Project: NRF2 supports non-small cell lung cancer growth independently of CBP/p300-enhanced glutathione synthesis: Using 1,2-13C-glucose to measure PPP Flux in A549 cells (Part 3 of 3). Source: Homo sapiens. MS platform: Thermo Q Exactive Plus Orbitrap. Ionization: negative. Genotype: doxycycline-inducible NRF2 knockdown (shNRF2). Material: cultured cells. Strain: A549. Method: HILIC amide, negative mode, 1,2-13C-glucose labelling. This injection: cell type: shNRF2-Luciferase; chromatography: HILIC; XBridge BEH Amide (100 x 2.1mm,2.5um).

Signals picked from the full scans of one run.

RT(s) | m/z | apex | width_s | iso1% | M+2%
199 | 321.024 | 4.9e5 | 2 | - | -
199 | 286.051 | 4.8e5 | 2 | - | -
199 | 185.045 | 4.5e5 | 2 | - | -
199 | 348.870 | 4.0e5 | 7 | - | -
199 | 326.760 | 3.9e5 | 2 | - | -
199 | 328.757 | 3.8e5 | 2 | - | -
199 | 243.135 | 3.7e5 | 1 | - | -
199 | 155.865 | 3.6e5 | 2 | - | -
199 | 84.950 | 3.4e5 | 3 | - | -
199 | 301.052 | 3.4e5 | 2 | - | -
199 | 248.985 | 3.4e5 | 6 | - | -
199 | 442.142 | 3.3e5 | 1 | - | -
199 | 300.068 | 3.3e5 | 2 | - | -
199 | 256.059 | 3.2e5 | 1 | - | -
199 | 166.983 | 3.2e5 | 2 | - | -
199 | 269.055 | 3.1e5 | 2 | - | -
199 | 217.071 | 3.1e5 | 3 | - | -
199 | 163.056 | 3.0e5 | 2 | - | -
199 | 200.049 | 2.9e5 | 3 | - | -
199 | 222.968 | 2.9e5 | 2 | - | -
199 | 342.078 | 2.9e5 | 2 | - | -
199 | 136.891 | 4.3e6 | 5 | - | -
199 | 258.056 | 3.1e6 | 2 | - | -
199 | 114.935 | 1.8e6 | 1 | - | -
199 | 202.108 | 1.6e6 | 1 | - | -
199 | 135.894 | 1.5e6 | 26 | - | -
199 | 169.833 | 1.3e6 | 2 | - | -
199 | 373.235 | 1.1e6 | 1 | - | -
199 | 82.953 | 1.0e6 | 3 | - | -
199 | 294.032 | 9.5e5 | 1 | - | -
199 | 166.050 | 9.4e5 | 2 | - | -
199 | 167.836 | 9.3e5 | 2 | - | -
199 | 188.041 | 8.5e5 | 1 | - | -
199 | 187.037 | 7.9e5 | 2 | - | -
199 | 132.899 | 7.8e5 | 4 | - | -
199 | 283.264 | 7.1e5 | 8 | - | -
199 | 135.970 | 6.8e5 | 8 | - | -
199 | 171.831 | 6.8e5 | 2 | - | -
199 | 137.891 | 6.3e5 | 3 | - | -
199 | 173.004 | 6.2e5 | 2 | - | -
199 | 170.023 | 6.0e5 | 1 | - | -
199 | 398.105 | 5.3e5 | 1 | - | -
199 | 130.956 | 5.1e5 | 7 | - | -
199 | 153.868 | 5.1e5 | 2 | - | -
199 | 155.001 | 5.0e5 | 6 | - | -
199 | 174.964 | 4.8e5 | 1 | - | -
199 | 401.078 | 4.4e5 | 2 | - | -
199 | 80.974 | 4.3e5 | 5 | - | -
199 | 129.055 | 4.1e5 | 20 | - | -
199 | 190.037 | 4.0e5 | 2 | - | -
199 | 260.062 | 4.0e5 | 2 | - | -
199 | 160.935 | 3.5e5 | 1 | - | -
199 | 190.047 | 3.4e5 | 2 | - | -
199 | 296.029 | 3.2e5 | 2 | - | -
199 | 269.249 | 3.1e5 | 5 | - | -
199 | 332.059 | 2.9e5 | 2 | - | -
199 | 141.016 | 3.4e6 | 2 | 5 | -
199 | 200.092 | 1.8e6 | 2 | 10 | -
199 | 65.013 | 1.7e6 | 2 | - | -
199 | 102.956 | 1.7e6 | 5 | - | -
199 | 104.953 | 6.4e5 | 4 | - | -
199 | 197.807 | 6.1e5 | 2 | - | -
199 | 140.985 | 5.9e5 | 9 | - | -
199 | 195.810 | 5.8e5 | 2 | - | -
199 | 96.959 | 4.0e5 | 3 | - | -
199 | 95.951 | 3.6e5 | 3 | - | -
199 | 199.805 | 3.1e5 | 2 | - | -
199 | 119.016 | 2.9e5 | 6 | - | -
200 | 116.927 | 2.1e6 | 2 | - | -
200 | 60.016 | 3.2e6 | 1 | - | -
200 | 114.935 | 2.8e6 | 3 | - | -
200 | 61.987 | 2.7e6 | 3 | - | -
200 | 125.899 | 1.2e6 | 9 | - | -
200 | 146.965 | 8.7e5 | 3 | - | -
200 | 92.033 | 7.0e5 | 2 | - | -
201 | 212.979 | 2.3e6 | 18 | 6 | -
201 | 255.233 | 8.8e5 | 7 | - | -
201 | 119.946 | 4.5e5 | 4 | - | -
201 | 83.024 | 2.9e5 | 8 | - | -
201 | 150.986 | 4.6e5 | 11 | - | -
201 | 248.963 | 3.3e5 | 19 | - | -
201 | 65.013 | 1.6e6 | 2 | - | -
201 | 123.901 | 3.4e6 | 1 | - | -
201 | 141.016 | 2.1e6 | 4 | - | -
201 | 87.044 | 3.1e5 | 3 | - | -
202 | 189.048 | 4.8e6 | 12 | 7 | 28
202 | 187.041 | 3.7e6 | 7 | - | -
202 | 116.933 | 1.3e6 | 8 | - | -
202 | 186.045 | 1.1e6 | 7 | 11 | -
202 | 60.016 | 2.9e6 | 2 | - | -
202 | 512.334 | 3.8e5 | 3 | - | -
202 | 114.935 | 2.6e6 | 6 | - | -
202 | 146.982 | 2.2e6 | 11 | - | -
202 | 88.996 | 8.4e5 | 3 | - | -
202 | 148.979 | 8.1e5 | 10 | - | -
203 | 89.050 | 7.8e5 | 3 | - | -
203 | 152.064 | 3.6e5 | 4 | - | -
203 | 256.077 | 3.3e5 | 3 | - | -
203 | 244.103 | 3.2e5 | 2 | - | -
203 | 174.001 | 3.0e6 | 6 | 7 | -
203 | 60.016 | 2.3e6 | 1 | - | -
203 | 176.008 | 1.9e6 | 7 | - | -
203 | 148.989 | 1.4e6 | 12 | 11 | -
203 | 332.124 | 5.6e5 | 3 | - | -
204 | 254.080 | 1.0e6 | 3 | 9 | -
204 | 89.050 | 1.0e6 | 1 | - | -
204 | 330.117 | 8.4e5 | 3 | 23 | -
204 | 89.020 | 6.9e5 | 4 | - | -
204 | 248.987 | 3.1e5 | 6 | - | -
204 | 243.062 | 3.8e5 | 4 | - | -
204 | 190.058 | 3.3e5 | 7 | - | -
205 | 88.997 | 1.0e6 | 2 | - | -
205 | 103.002 | 4.1e5 | 4 | - | -
205 | 309.054 | 4.9e5 | 8 | - | -
205 | 308.050 | 2.9e5 | 3 | - | -
205 | 123.901 | 3.2e6 | 10 | - | -
205 | 246.075 | 5.1e5 | 3 | - | -
205 | 357.068 | 3.9e5 | 7 | - | -
206 | 276.085 | 3.6e6 | 3 | - | -
206 | 232.059 | 2.5e6 | 4 | - | -
206 | 278.092 | 2.3e6 | 3 | 14 | -
206 | 147.044 | 1.2e6 | 3 | 12 | -
206 | 151.060 | 1.0e6 | 4 | - | -
206 | 243.099 | 6.3e5 | 3 | - | -
206 | 241.093 | 5.6e5 | 4 | - | -
206 | 222.030 | 4.8e5 | 3 | - | -
206 | 153.067 | 3.3e5 | 4 | - | -
206 | 157.086 | 2.9e5 | 12 | - | -
206 | 327.000 | 3.7e5 | 7 | - | -
206 | 324.993 | 5.2e5 | 9 | - | -
206 | 315.097 | 2.9e5 | 3 | - | -
206 | 271.070 | 7.8e5 | 4 | 20 | -
206 | 344.135 | 3.1e5 | 3 | - | -
207 | 131.090 | 2.4e6 | 1 | - | -
207 | 346.142 | 8.2e5 | 2 | - | -
207 | 307.047 | 6.5e5 | 8 | - | -
207 | 277.089 | 6.0e5 | 3 | - | -
207 | 233.062 | 3.0e5 | 4 | - | -
207 | 116.049 | 3.0e5 | 3 | - | -
207 | 91.002 | 1.2e6 | 3 | - | -
207 | 134.894 | 1.1e6 | 1 | - | -
207 | 188.045 | 6.4e5 | 8 | - | -
207 | 254.080 | 5.0e5 | 1 | - | -
207 | 258.066 | 3.8e5 | 4 | - | -
207 | 279.080 | 3.7e5 | 10 | - | -
207 | 256.059 | 3.7e5 | 1 | - | -
207 | 315.120 | 6.1e5 | 2 | - | -
207 | 225.088 | 3.1e5 | 2 | - | -
207 | 317.127 | 6.9e5 | 2 | 17 | -
207 | 313.052 | 3.4e5 | 5 | - | -
208 | 212.090 | 5.7e5 | 2 | - | -
208 | 283.164 | 3.0e5 | 3 | - | -
208 | 198.074 | 4.5e6 | 3 | 10 | -
208 | 242.101 | 3.4e6 | 3 | 11 | -
208 | 244.108 | 2.3e6 | 3 | 7 | -
208 | 171.027 | 7.3e5 | 8 | - | -
208 | 173.033 | 5.2e5 | 7 | - | -
208 | 317.065 | 3.7e5 | 7 | - | -
208 | 131.083 | 3.3e5 | 4 | - | -
208 | 310.151 | 3.2e5 | 2 | - | -
208 | 312.122 | 1.5e6 | 6 | 17 | -
208 | 144.066 | 6.7e5 | 3 | - | -
208 | 312.158 | 6.5e5 | 2 | - | -
208 | 266.062 | 3.6e5 | 4 | - | -
209 | 159.018 | 3.6e6 | 9 | - | -
209 | 310.115 | 8.3e5 | 5 | 22 | -
209 | 314.128 | 8.3e5 | 6 | - | -
209 | 315.059 | 6.1e5 | 9 | - | -
209 | 117.026 | 3.2e5 | 10 | - | -
209 | 87.019 | 2.8e5 | 4 | - | -
209 | 89.050 | 1.8e6 | 5 | 6 | -
210 | 215.032 | 2.6e6 | 8 | - | -
210 | 93.034 | 1.0e6 | 10 | - | -
210 | 217.030 | 7.9e5 | 6 | - | -
210 | 173.081 | 6.9e5 | 2 | - | -
210 | 115.020 | 5.5e5 | 11 | - | -
210 | 195.810 | 3.4e5 | 3 | - | -
210 | 199.805 | 3.4e5 | 3 | - | -
210 | 131.090 | 4.9e6 | 3 | - | -
210 | 353.193 | 6.1e5 | 3 | - | -
210 | 130.050 | 1.3e6 | 2 | - | -
210 | 271.032 | 4.7e5 | 7 | - | -
210 | 224.999 | 3.2e5 | 5 | - | -
211 | 268.104 | 1.2e6 | 6 | 16 | -
211 | 226.112 | 8.1e5 | 4 | 17 | -
211 | 318.150 | 7.4e5 | 4 | - | -
211 | 197.807 | 6.4e5 | 3 | - | -
211 | 262.079 | 5.7e5 | 3 | - | -
211 | 436.085 | 5.3e5 | 4 | - | -
211 | 262.088 | 3.8e5 | 3 | - | -
211 | 125.899 | 9.9e5 | 4 | - | -
211 | 270.111 | 4.0e5 | 5 | - | -
211 | 383.046 | 3.7e5 | 6 | - | -
211 | 269.026 | 3.2e5 | 7 | - | -
211 | 248.986 | 2.9e5 | 5 | - | -
211 | 339.020 | 2.8e5 | 7 | - | -
211 | 221.012 | 1.6e6 | 5 | 12 | -
211 | 188.052 | 1.3e6 | 4 | - | -
211 | 127.896 | 4.5e5 | 6 | - | -
212 | 88.039 | 8.8e5 | 4 | - | -
